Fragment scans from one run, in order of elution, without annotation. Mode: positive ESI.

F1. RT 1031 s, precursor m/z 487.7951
LARGE [over 30%] | 305.130 429.267 469.295 471.267
MEDIUM [5 to 30%] | 223.211 229.107 245.086 258.989 264.100 278.097 287.146 304.064 315.234 328.272 341.112 367.248 402.398 423.264 426.181 427.269 430.359 431.242 437.467 441.026 441.309 442.868 443.058 443.255 445.084 450.488 454.409 458.367 468.555 470.394 471.041 485.217

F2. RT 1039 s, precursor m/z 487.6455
LARGE [over 30%] | 175.133 264.144 305.114 315.061 429.292 441.363 469.340 471.284 485.391
MEDIUM [5 to 30%] | 177.143 189.001 202.994 213.996 249.147 255.133 265.049 265.263 331.197 333.026 367.234 376.115 398.162 405.216 413.209 418.935 426.491 427.163 428.231 429.963 430.334 432.202 442.138 443.112 443.425 467.274 468.558

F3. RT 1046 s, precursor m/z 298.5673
LARGE [over 30%] | 127.116
MEDIUM [5 to 30%] | 210.897 253.142 255.176 258.053 265.048 268.271 283.083
SMALL [up to 5%] | 250.198

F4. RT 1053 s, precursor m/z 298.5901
LARGE [over 30%] | 166.866 251.053 262.084 279.209 283.335 296.302
MEDIUM [5 to 30%] | 123.031 242.199 252.896
SMALL [up to 5%] | 208.781

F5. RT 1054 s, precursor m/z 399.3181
LARGE [over 30%] | 199.098 217.118 271.130 296.258 299.060 311.334 341.174 379.189 380.337 381.258
MEDIUM [5 to 30%] | 203.055 213.061 226.116 227.056 230.760 243.019 252.053 285.023 296.901 297.129 314.256 319.178 327.169 351.272 353.039 353.258 353.996 354.181 354.370 355.139 372.316 377.338 377.866 382.410 383.305 396.988

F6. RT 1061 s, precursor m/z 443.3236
LARGE [over 30%] | 147.101 185.031 191.105 196.925 203.111 226.863 245.113 247.131 261.050 271.058 300.084 310.201 311.230 313.159 327.129 331.213 358.112 360.742 363.204 371.236 380.298 385.237 397.163 398.911 399.348 401.232 403.388 413.143 424.386 425.086 427.281 441.291
MEDIUM [5 to 30%] | 217.090 323.255 341.367 357.127

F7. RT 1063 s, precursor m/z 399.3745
LARGE [over 30%] | 147.009 199.024 296.273 299.172 311.349 339.237 355.290
MEDIUM [5 to 30%] | 131.084 161.991 204.241 207.121 211.099 216.982 227.138 229.270 237.991 255.166 257.271 283.185 300.193 317.065 327.178 328.088 341.251 353.152 354.203 355.959 357.205 369.153 374.366 376.916 379.290 380.215 381.309 382.355 386.710

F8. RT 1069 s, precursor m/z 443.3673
LARGE [over 30%] | 128.053 247.143 271.104 278.885 296.826 309.120 309.336 311.063 323.306 367.319 377.803 385.272 398.939 401.193 403.224 419.109 420.397 420.957 424.251 424.911 425.287 426.205 427.233 433.262 441.245
MEDIUM [5 to 30%] | 139.018 253.812 255.227 281.148 308.931 367.004 402.768 409.331 421.460 423.251 425.686

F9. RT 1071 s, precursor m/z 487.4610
LARGE [over 30%] | 145.053 175.084 191.002 201.022 214.182 264.051 283.242 285.928 348.219 367.226 387.057 389.197 425.180 426.032 437.428 442.269 443.823 444.981 445.954 462.784 463.679 464.848 466.962 468.251 469.198 470.308 471.274 476.178 476.663 480.059 485.478
MEDIUM [5 to 30%] | 203.036 205.167 430.428 446.215 473.262

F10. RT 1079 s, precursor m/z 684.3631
LARGE [over 30%] | 429.020
MEDIUM [5 to 30%] | 355.043 356.032 358.882 359.812 430.027 430.997 664.568 666.603 667.617
SMALL [up to 5%] | 262.022 268.864 284.951 300.995 324.904 345.182 360.167 360.917 363.419 372.126 374.768 375.124 375.913 444.989 557.204 597.157 604.392 638.327 640.073 643.086 648.536 649.612 665.260 665.699 673.601 675.940

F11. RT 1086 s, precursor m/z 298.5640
LARGE [over 30%] | 122.979 171.084 175.041 180.127 181.053 198.960 199.991 211.991 227.084 236.928 252.178 256.148 271.178 279.187 280.193 282.241
MEDIUM [5 to 30%] | 210.209 253.084 256.834 261.114 263.084 279.898

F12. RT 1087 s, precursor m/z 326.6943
LARGE [over 30%] | 186.195
MEDIUM [5 to 30%] | 110.991 179.053 180.991 187.088 189.897 213.053 217.960 221.053 237.897 253.022 255.109 284.357 299.709 303.799 309.272
SMALL [up to 5%] | 101.084 161.091 172.115 175.025 184.154 208.959 227.116 244.834 294.962 308.304

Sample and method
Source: Fungi
Acquired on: amaZon X
Preparation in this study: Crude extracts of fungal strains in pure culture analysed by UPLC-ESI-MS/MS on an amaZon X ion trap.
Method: UPLC-ESI-MS/MS, amaZon X
Material: crude extract of pure fungal culture
Setting: root endosphere isolate
Study: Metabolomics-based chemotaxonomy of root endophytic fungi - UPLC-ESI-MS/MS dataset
